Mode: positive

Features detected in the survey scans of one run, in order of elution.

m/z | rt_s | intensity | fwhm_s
376.822 | 637 | 4.4e3 | 4
287.888 | 637 | 4.4e4 | 5
98.962 | 637 | 3.5e4 | 5
100.956 | 637 | 1.4e4 | 4
420.764 | 637 | 1.3e4 | 2
406.751 | 637 | 9.8e3 | 2
378.746 | 637 | 7.9e3 | 2
480.721 | 637 | 6.8e3 | 3
471.723 | 637 | 6.4e3 | 3
485.741 | 637 | 6.2e3 | 2
389.722 | 637 | 6.2e3 | 2
432.770 | 637 | 5.7e3 | 2
434.806 | 637 | 5.4e3 | 3
285.892 | 637 | 5.4e3 | 3
419.755 | 637 | 5.1e3 | 2
466.218 | 637 | 4.4e3 | 3
388.255 | 637 | 4.3e3 | 3
300.892 | 637 | 3.9e3 | 3
165.986 | 638 | 3.2e4 | 3
163.989 | 638 | 3.0e4 | 3
167.985 | 638 | 8.1e3 | 4
135.992 | 638 | 6.4e3 | 3
951.417 | 638 | 5.8e3 | 2
363.788 | 638 | 5.7e3 | 6
466.715 | 638 | 4.7e3 | 2
327.200 | 638 | 4.2e3 | 3
96.962 | 638 | 7.2e4 | 5
241.884 | 638 | 3.0e4 | 3
124.957 | 638 | 1.6e4 | 4
261.891 | 638 | 1.3e4 | 5
133.927 | 638 | 1.3e4 | 3
369.350 | 638 | 1.2e4 | 4
945.401 | 638 | 1.2e4 | 1
225.911 | 638 | 1.1e4 | 3
953.434 | 638 | 1.1e4 | 2
971.422 | 638 | 8.3e3 | 1
979.445 | 638 | 7.0e3 | 1
254.918 | 638 | 6.7e3 | 2
155.975 | 638 | 6.4e3 | 6
108.961 | 638 | 6.3e3 | 6
941.397 | 638 | 6.2e3 | 1
231.138 | 638 | 5.7e3 | 3
279.859 | 638 | 5.6e3 | 3
296.864 | 638 | 5.1e3 | 2
393.745 | 638 | 4.8e3 | 3
243.919 | 638 | 4.8e3 | 3
72.938 | 638 | 3.8e3 | 21
282.917 | 638 | 3.7e3 | 2
197.914 | 638 | 3.7e3 | 3
172.957 | 638 | 6.7e4 | 3
169.977 | 638 | 4.4e4 | 17
230.141 | 638 | 3.7e4 | 3
131.929 | 638 | 3.4e4 | 3
174.954 | 638 | 2.7e4 | 3
138.994 | 638 | 1.8e4 | 4
247.167 | 638 | 1.7e4 | 4
126.971 | 638 | 1.5e4 | 3
277.860 | 638 | 1.2e4 | 2
148.088 | 638 | 6.1e3 | 5
238.943 | 638 | 5.2e3 | 4
213.891 | 638 | 4.3e3 | 3
189.114 | 638 | 4.1e3 | 4
258.887 | 639 | 2.7e4 | 11
142.976 | 639 | 2.4e4 | 11
111.983 | 639 | 2.2e4 | 14
90.507 | 639 | 2.1e4 | 5
303.885 | 639 | 9.9e3 | 6
91.505 | 639 | 9.6e3 | 5
165.112 | 639 | 8.2e3 | 5
99.513 | 639 | 7.4e3 | 5
163.098 | 639 | 7.1e3 | 6
156.986 | 639 | 6.4e3 | 5
215.927 | 639 | 5.9e3 | 4
199.976 | 639 | 3.8e3 | 3
89.507 | 639 | 6.5e4 | 11
124.086 | 639 | 4.5e4 | 6
276.895 | 639 | 1.8e4 | 22
98.512 | 639 | 1.2e4 | 15
184.002 | 639 | 1.0e4 | 12
278.894 | 639 | 9.2e3 | 6
186.955 | 639 | 7.4e3 | 7
136.463 | 639 | 6.4e3 | 6
243.922 | 639 | 4.8e3 | 10
117.959 | 639 | 4.1e3 | 6
305.902 | 639 | 3.9e3 | 6
125.082 | 639 | 9.0e3 | 7
127.967 | 639 | 8.4e3 | 3
149.955 | 639 | 6.3e3 | 7
90.008 | 639 | 6.1e3 | 10
149.082 | 639 | 4.9e3 | 6
195.992 | 639 | 4.5e3 | 8
68.994 | 640 | 1.3e4 | 9
275.888 | 640 | 1.6e4 | 8
288.920 | 640 | 1.1e4 | 9
82.014 | 640 | 4.5e3 | 14
81.521 | 640 | 2.1e4 | 8
118.065 | 640 | 1.1e4 | 10
61.008 | 640 | 6.2e3 | 8
223.990 | 640 | 4.3e3 | 3
184.987 | 640 | 4.3e3 | 4
